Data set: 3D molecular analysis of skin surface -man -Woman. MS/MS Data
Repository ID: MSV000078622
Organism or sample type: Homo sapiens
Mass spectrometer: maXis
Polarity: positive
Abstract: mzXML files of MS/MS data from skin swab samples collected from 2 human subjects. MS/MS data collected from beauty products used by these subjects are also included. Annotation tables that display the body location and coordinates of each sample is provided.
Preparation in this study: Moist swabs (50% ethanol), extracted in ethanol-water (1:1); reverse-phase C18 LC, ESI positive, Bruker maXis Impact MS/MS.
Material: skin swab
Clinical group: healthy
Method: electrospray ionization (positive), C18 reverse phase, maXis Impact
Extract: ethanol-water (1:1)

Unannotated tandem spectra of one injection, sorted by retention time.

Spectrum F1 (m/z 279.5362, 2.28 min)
strong (>30%): 110.9840 147.0675 149.1332 205.9372 210.9911 219.0119 219.0655 219.9996 221.0813 225.1415 228.8833 244.1683 253.9726 259.0688 263.0849 268.0714 277.1041
medium (5-30%): 207.0238

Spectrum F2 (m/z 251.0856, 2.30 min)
strong (>30%): 123.1158 135.0892 154.0849 182.0970 189.0500 189.0910 207.0639 219.0591 220.0114 229.0730 232.0735 233.0507 233.1601 237.7310 239.9422 240.0809 243.1370 249.0746

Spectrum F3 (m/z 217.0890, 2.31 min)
strong (>30%): 109.0887 168.0423 174.9898 177.0110 177.9320 178.0122 189.1129 193.0105 194.0569 196.1332 198.1477 198.9721 201.0067 215.0881

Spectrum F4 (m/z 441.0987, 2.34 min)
strong (>30%): 186.9845 207.0296 229.9171 265.1418 279.1950 293.1134 303.0838 305.1069 309.9156 312.0457 323.2242 345.1317 397.2531 401.2054 413.1310 416.2392 439.1937
medium (5-30%): 248.8172

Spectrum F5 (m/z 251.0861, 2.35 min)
strong (>30%): 110.9757 114.9623 121.0447 148.0054 175.9970 176.0604 180.9844 188.0664 193.0908 193.9752 196.9228 202.8959 208.1450
medium (5-30%): 230.7961 232.1737

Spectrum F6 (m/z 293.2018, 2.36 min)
strong (>30%): 160.1354
medium (5-30%): 98.0950 105.0368 117.0606 141.1082 142.1277 148.0635 155.0176 161.1371 163.0397 173.0579 235.0510 250.0272 259.1523 273.0644 273.2223 274.2231 291.2291

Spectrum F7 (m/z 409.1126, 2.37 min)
strong (>30%): 125.1466 183.8791 224.9057 225.0370 243.1278 263.1915 272.9558 278.1619 304.8985 313.3161 314.3102 332.0599 339.9828 344.6587 354.9269 369.2321 384.2332 389.2267

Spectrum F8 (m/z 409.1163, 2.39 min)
strong (>30%): 112.1231 211.1066 229.1332 268.0659 269.1357 269.9394 270.0015 270.7246 287.3063 297.0787 338.1834 347.0159 347.9989 374.7934 383.2234 384.2331 387.1642 407.2025

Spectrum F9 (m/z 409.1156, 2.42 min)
strong (>30%): 120.0833 144.9946 156.8913 173.1285 185.8542 194.0875 213.1151 229.0790 266.9301 277.1472 289.1104 319.2189 329.1002 364.9846 369.2817 375.0864 383.2274 404.3165

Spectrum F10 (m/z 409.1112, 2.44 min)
strong (>30%): 107.0881 116.0680 128.9935 184.0922 210.0152 253.9504 268.0920 268.7669 274.6944 305.9939 314.0349 339.0513 341.2350 383.9289 388.3005 407.1302 407.2025 409.1090

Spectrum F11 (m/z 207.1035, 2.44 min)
strong (>30%): 93.9535 123.0804 135.0290 150.9735 170.0085 196.9366 205.0899
medium (5-30%): 113.8597

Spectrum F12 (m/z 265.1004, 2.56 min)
strong (>30%): 144.0926 147.1228 155.1116 159.1173 162.9505 165.0862 166.0464 168.0654 173.1258 177.0146 193.0863 209.0414 227.0743 235.1331 242.0768 248.1049 251.0859 263.1315

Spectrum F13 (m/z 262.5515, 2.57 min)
strong (>30%): 126.0340 130.0896 156.0945 159.0847 168.0757 177.9584 180.8396 189.0909 199.1404 200.0513 203.1452 211.0921 218.0763 219.0265 230.1584 242.0742 246.0998 251.0830

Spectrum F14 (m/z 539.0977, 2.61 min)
strong (>30%): 141.9887 160.9803 194.1732 240.1363 277.0674 307.1121 321.9408 325.0942 330.1657 344.1118 359.1417 425.1736 451.4850 483.0064 483.1795 498.4838 509.1815 537.2874

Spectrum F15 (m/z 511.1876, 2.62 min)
strong (>30%): 239.9821 265.1059 266.0983 267.1660 295.1712 313.1220 318.1281 347.1566 372.1474 382.9506 420.6719 450.0991 453.0211 465.2330 467.2009 495.1969 496.1628 509.1773

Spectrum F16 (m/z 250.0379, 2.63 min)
strong (>30%): 113.9658 137.0598 140.0015 159.9643 179.0777 184.0527 192.1073 193.0662 211.1354 212.0906 213.1381 214.9957 217.1398 228.0649 230.0979 231.0981 233.2570
medium (5-30%): 191.1102

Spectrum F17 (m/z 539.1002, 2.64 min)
strong (>30%): 107.0509 163.0775 236.9950 254.9850 267.1522 283.1018 295.2121 324.1690 359.1566 370.1613 375.0898 387.1247 388.9828 389.1987 421.0391 476.2728 513.1857 539.0923

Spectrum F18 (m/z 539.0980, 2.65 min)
strong (>30%): 105.1081 169.0704 175.0424 181.0538 221.0455 240.1979 254.0707 297.1506 307.0911 308.7218 314.9346 384.9586 433.4777 435.1324 447.0771 507.4989 536.1808 537.1966

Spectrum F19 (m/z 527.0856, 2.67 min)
strong (>30%): 199.0562 220.9242 231.0679 249.0775 271.0258 284.1574 294.6995 297.1094 317.1492 318.1387 321.2271 348.3069 353.6679 367.1086 378.1601 397.1377 400.0897 491.4664

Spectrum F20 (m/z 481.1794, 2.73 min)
strong (>30%): 137.0590 167.0686 175.0952 200.0767 222.0675 229.1211 244.0065 249.1028 257.1378 265.1028 285.1146 315.1255 321.2130 385.0565 398.1657 417.2099 420.2803 451.1734

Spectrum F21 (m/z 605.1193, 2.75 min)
strong (>30%): 97.0335 221.1136 251.1306 257.1377 261.0969 264.1606 267.1478 297.0717 303.1112 311.9927 312.9283 468.5567 481.1581 546.6733 590.5541 602.2079 602.7364 603.2054

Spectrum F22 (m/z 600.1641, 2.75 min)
strong (>30%): 249.1114 250.1158 267.1204
medium (5-30%): 135.9369 145.0664 157.0656 159.0797 187.0714 193.0850 203.0742 206.1141 216.0825 251.1242 265.1040 268.1146 309.1276 426.0644 511.1097

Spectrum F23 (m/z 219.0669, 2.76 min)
strong (>30%): 92.0689 115.0582 128.0751 132.0533 141.0725 144.0567 148.0536 151.1470 157.0631 173.0839 174.0726 176.0865 183.0379 189.0963 190.0910 191.1047 203.0175 217.1067

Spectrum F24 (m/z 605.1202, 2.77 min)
strong (>30%): 114.9729 132.0992 167.0995 249.1140 250.1214 268.1329 281.2201 287.1376 326.7217 356.0711 359.0702 456.2758 499.1017 531.6703 548.9512 581.9249 587.2464 602.2002

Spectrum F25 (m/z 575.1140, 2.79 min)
strong (>30%): 98.9759 160.0702 173.0656 175.1004 223.0710 279.9967 405.1089 425.0711 427.9891 442.9968 473.1082 481.2544 487.3460 499.0395 505.0321 530.9777 550.1454 573.1904

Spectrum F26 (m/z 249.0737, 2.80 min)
strong (>30%): 116.0701 118.0335 122.0714 131.0856 132.0580 139.1153 155.0893 158.0749 171.0792 177.0359 185.1223 187.0742 189.0964 197.9768 199.0815 215.0367 225.0160 247.0967

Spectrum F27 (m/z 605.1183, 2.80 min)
strong (>30%): 109.0408 160.9551 216.0856 243.1183 249.1059 255.1028 313.0940 368.2039 439.0726 455.1798 456.0973 470.1219 477.2509 569.1640 595.4925 597.1107 603.1263 603.2112

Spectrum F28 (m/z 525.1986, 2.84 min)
strong (>30%): 109.0283 121.0621 145.0520 181.0524 203.0771 237.1085 269.0670 283.1522 289.1102 313.0869 313.1115 323.1524 327.1282 388.1200 428.3267 498.2173 507.6695 511.1548

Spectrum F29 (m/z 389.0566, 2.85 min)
strong (>30%): 178.0036 192.0412 209.1479 233.0414 250.1151 254.1469 260.9587 283.1690 309.1696 310.1677 322.0872 336.1808 346.2192 347.6945 355.2191 366.1029
medium (5-30%): 269.0735 342.1729

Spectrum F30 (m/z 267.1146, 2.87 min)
strong (>30%): 265.1051 265.1486
medium (5-30%): 114.9089 121.1008 133.0591 153.9761 167.1431 171.1103 175.0319 179.1204 189.0882 205.0357 207.1010 209.1249 222.0704 228.9674 263.0460 263.0944
